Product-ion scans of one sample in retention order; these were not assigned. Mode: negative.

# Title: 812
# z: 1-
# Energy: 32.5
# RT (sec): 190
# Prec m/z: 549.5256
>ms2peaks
mz = 57.088, h = 5
mz = 59.012, h = 5
mz = 61.060, h = 6
mz = 92.099, h = 8
mz = 243.207, h = 5
mz = 251.266, h = 5
mz = 549.525, h = 100

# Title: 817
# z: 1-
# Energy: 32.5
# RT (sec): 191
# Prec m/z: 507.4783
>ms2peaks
mz = 61.987, h = 9
mz = 128.033, h = 8
mz = 196.989, h = 9
mz = 342.937, h = 9
mz = 507.480, h = 100

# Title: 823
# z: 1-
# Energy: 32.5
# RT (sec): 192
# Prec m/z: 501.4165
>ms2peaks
mz = 59.012, h = 100
mz = 92.099, h = 9
mz = 92.104, h = 4

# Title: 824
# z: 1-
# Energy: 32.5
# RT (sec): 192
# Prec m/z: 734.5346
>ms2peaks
mz = 147.035, h = 82
mz = 182.899, h = 84
mz = 228.251, h = 98
mz = 576.114, h = 91
mz = 656.281, h = 100

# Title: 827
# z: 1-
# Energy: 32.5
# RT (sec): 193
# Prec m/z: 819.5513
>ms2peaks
mz = 61.987, h = 100
mz = 87.021, h = 7
mz = 92.101, h = 45
mz = 122.903, h = 9
mz = 234.816, h = 9
mz = 253.218, h = 13
mz = 255.232, h = 25
mz = 256.237, h = 10
mz = 281.249, h = 24
mz = 282.251, h = 25
mz = 287.202, h = 11

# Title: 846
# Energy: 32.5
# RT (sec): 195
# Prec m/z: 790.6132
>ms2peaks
mz = 59.012, h = 16
mz = 78.958, h = 15
mz = 168.042, h = 11
mz = 227.201, h = 18
mz = 253.217, h = 100
mz = 255.233, h = 59
mz = 281.249, h = 33
mz = 329.249, h = 10
mz = 716.545, h = 5

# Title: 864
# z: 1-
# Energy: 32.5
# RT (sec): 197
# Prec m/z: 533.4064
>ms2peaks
mz = 59.012, h = 100
mz = 92.102, h = 16
mz = 219.087, h = 11
mz = 251.783, h = 4
mz = 387.275, h = 10
mz = 457.354, h = 15
mz = 473.386, h = 64

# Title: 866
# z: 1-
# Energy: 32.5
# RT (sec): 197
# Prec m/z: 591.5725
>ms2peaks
mz = 62.078, h = 9
mz = 92.099, h = 37
mz = 96.014, h = 11
mz = 183.921, h = 12
mz = 447.232, h = 10
mz = 591.574, h = 100

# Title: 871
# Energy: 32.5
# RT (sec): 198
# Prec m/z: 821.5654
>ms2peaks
mz = 59.012, h = 10
mz = 61.987, h = 100
mz = 130.083, h = 6
mz = 255.233, h = 21
mz = 256.236, h = 21
mz = 257.239, h = 10
mz = 281.248, h = 32
mz = 282.252, h = 37
mz = 283.255, h = 14
mz = 339.385, h = 7
mz = 411.659, h = 6

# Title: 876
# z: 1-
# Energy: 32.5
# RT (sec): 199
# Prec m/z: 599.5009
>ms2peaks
mz = 61.987, h = 100

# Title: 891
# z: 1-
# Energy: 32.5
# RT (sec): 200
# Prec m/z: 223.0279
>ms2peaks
mz = 92.097, h = 7
mz = 92.103, h = 12
mz = 107.060, h = 5
mz = 149.008, h = 4
mz = 223.028, h = 100

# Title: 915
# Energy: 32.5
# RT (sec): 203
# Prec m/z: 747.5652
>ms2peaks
mz = 78.958, h = 23
mz = 80.015, h = 13
mz = 138.844, h = 14
mz = 281.248, h = 46
mz = 282.253, h = 100
mz = 283.255, h = 29
mz = 284.267, h = 30
mz = 327.234, h = 25
mz = 328.236, h = 19
mz = 445.467, h = 16
mz = 489.146, h = 17
mz = 525.030, h = 16
mz = 535.962, h = 17
mz = 554.937, h = 16
mz = 603.876, h = 17

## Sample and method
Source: Homo sapiens
Mass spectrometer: Thermo Q Exactive Orbitrap
Preparation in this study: Frozen cell pellets extracted with cold methanol (2 million cells/mL), vortexed 30 min at 4 C, centrifuged. Reversed-phase C18 UHPLC on Q Exactive Orbitrap, positive and negative ion modes, full MS 125-1500 m/z plus top 10 MS2.
Strain: A375
Material: melanoma cells
Extract: methanol
Method: negative ion mode, C18 reversed phase
Sample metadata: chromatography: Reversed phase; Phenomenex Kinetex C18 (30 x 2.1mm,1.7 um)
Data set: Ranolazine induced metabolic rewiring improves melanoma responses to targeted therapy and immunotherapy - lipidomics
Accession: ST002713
